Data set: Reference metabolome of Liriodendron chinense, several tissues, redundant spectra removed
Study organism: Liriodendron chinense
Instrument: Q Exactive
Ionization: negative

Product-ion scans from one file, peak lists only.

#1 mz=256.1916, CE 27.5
74.0235,999;
212.2013,38;
256.1918,369

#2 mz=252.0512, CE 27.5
59.0126,91;
71.0126,114;
93.0334,168;
115.0026,132;
118.0287,163;
136.0394,999;
137.0235,69;
164.0709,75;
208.0611,55;
252.0512,183

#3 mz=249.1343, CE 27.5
59.0125,814;
71.0126,476;
73.0282,470;
83.0126,155;
85.0283,286;
96.9589,274;
101.0232,686;
113.0233,145;
161.0448,374;
249.1337,999

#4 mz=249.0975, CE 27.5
59.0125,349;
101.0233,93;
117.0546,999;
118.0579,33

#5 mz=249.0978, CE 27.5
59.0125,383;
117.0546,999;
118.0581,32

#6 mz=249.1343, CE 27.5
59.0125,814;
71.0126,476;
73.0282,470;
83.0126,155;
85.0283,286;
96.9589,274;
101.0232,686;
113.0233,145;
161.0448,374;
249.1337,999

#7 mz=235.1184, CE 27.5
59.0125,850;
71.0125,459;
72.9918,101;
73.0282,514;
83.0126,152;
85.0282,352;
101.0232,767;
113.0233,138;
161.0447,345;
235.1183,999

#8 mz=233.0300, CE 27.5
59.0125,999;
67.0175,86;
71.0128,237;
83.0126,92;
87.0076,92;
93.0333,186;
99.0075,107;
117.0545,197;
129.0182,156;
173.0452,243

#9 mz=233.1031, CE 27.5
59.0125,54;
74.9894,81;
93.0000,37;
134.9930,72;
149.0086,719;
150.0084,49;
161.0632,47;
217.0716,987;
218.0730,112;
233.1030,999

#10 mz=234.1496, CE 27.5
59.0125,26;
71.0124,5;
179.0701,8;
191.0700,5;
207.1382,6;
218.1176,20;
234.1494,999

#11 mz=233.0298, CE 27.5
57.0331,48;
59.0125,999;
67.0175,58;
71.0125,199;
83.0125,43;
93.0333,252;
111.0078,45;
117.0546,56;
129.0183,129;
173.0449,232

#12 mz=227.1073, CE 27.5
143.0856,452;
144.0892,44;
167.0858,41;
181.1017,71;
183.1172,999;
184.1205,118;
209.1180,88;
227.1075,439

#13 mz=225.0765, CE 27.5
137.0235,226;
165.0184,887;
166.0220,52;
180.0420,975;
181.0453,67;
195.0293,311;
195.0656,999;
196.0692,76;
210.0528,534;
225.0764,495

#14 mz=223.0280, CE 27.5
59.0126,10;
61.9871,11;
74.9895,161;
93.0002,87;
149.0087,119;
179.0858,27;
193.0137,16;
206.9965,54;
208.0377,16;
223.0279,999

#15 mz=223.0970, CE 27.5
59.0125,382;
93.0333,271;
135.1169,306;
137.0234,106;
173.0448,128;
179.1070,999;
180.1102,98;
193.0143,194;
203.1073,207;
208.0376,219

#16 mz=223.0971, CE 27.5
59.0124,228;
71.0127,57;
135.1167,346;
161.0966,95;
165.0184,57;
179.1069,999;
180.1112,101;
193.0139,121;
208.0374,222;
223.0973,72

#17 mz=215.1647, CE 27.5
59.0125,999;
93.0334,43;
144.0082,130;
215.1647,191

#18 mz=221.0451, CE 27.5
59.0125,123;
135.0078,102;
149.9949,74;
163.0028,225;
177.9900,137;
190.9979,911;
205.9854,489;
206.0213,999;
207.0249,79;
221.0450,265

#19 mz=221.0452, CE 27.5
59.0125,93;
135.0080,56;
163.0027,206;
190.9979,999;
192.0011,69;
206.0214,678;
207.0249,58;
221.0449,90

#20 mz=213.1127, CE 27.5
151.1120,128;
169.1227,999;
170.1260,76;
213.1126,168

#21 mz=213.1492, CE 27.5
59.0125,999;
61.9870,41;
83.0489,37;
125.0960,32;
169.1225,60;
183.1377,93;
185.0598,56;
186.0680,54;
195.1379,59;
213.1489,601

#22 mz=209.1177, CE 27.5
61.9871,37;
121.0285,565;
122.0314,29;
124.0393,43;
135.0441,24;
161.0231,22;
165.0549,28;
179.0345,55;
194.0580,52;
209.1177,999

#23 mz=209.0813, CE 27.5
105.0334,92;
121.0284,600;
151.0392,306;
161.0235,633;
176.0471,296;
179.0342,999;
180.0373,66;
191.0707,96;
194.0578,759;
209.0812,253

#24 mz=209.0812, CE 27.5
121.0285,84;
123.0441,85;
151.0391,239;
161.0235,87;
176.0470,44;
179.0341,999;
180.0374,64;
194.0577,765;
195.0612,59;
209.0813,186

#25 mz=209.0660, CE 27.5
57.0332,181;
59.0125,206;
71.0125,136;
85.0282,368;
87.0074,390;
101.0384,105;
129.0184,295;
145.0285,113;
147.0442,999;
209.0661,382

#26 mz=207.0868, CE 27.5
59.0125,280;
69.0332,271;
71.0125,290;
83.0126,412;
87.0075,307;
97.0282,559;
115.0390,341;
125.0233,359;
175.0604,999;
207.0866,502

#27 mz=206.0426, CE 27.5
59.0125,443;
71.0125,146;
72.9918,105;
73.0281,82;
87.0075,111;
89.0231,97;
117.0182,999;
130.9977,183;
145.0133,98;
175.0605,82

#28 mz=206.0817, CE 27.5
58.0285,378;
70.0285,118;
72.0077,62;
91.0540,79;
147.0442,349;
164.0708,999;
165.0743,69;
206.0816,331

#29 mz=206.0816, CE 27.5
58.0285,634;
70.0285,114;
72.0077,54;
91.0542,67;
147.0443,403;
164.0709,999;
165.0745,71;
177.0189,55;
192.0419,52;
206.0818,361

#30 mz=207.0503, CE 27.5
58.0047,70;
59.0125,326;
69.0332,69;
71.0125,156;
73.0281,81;
83.0126,100;
89.0231,100;
97.0283,98;
117.0182,999;
175.0603,171
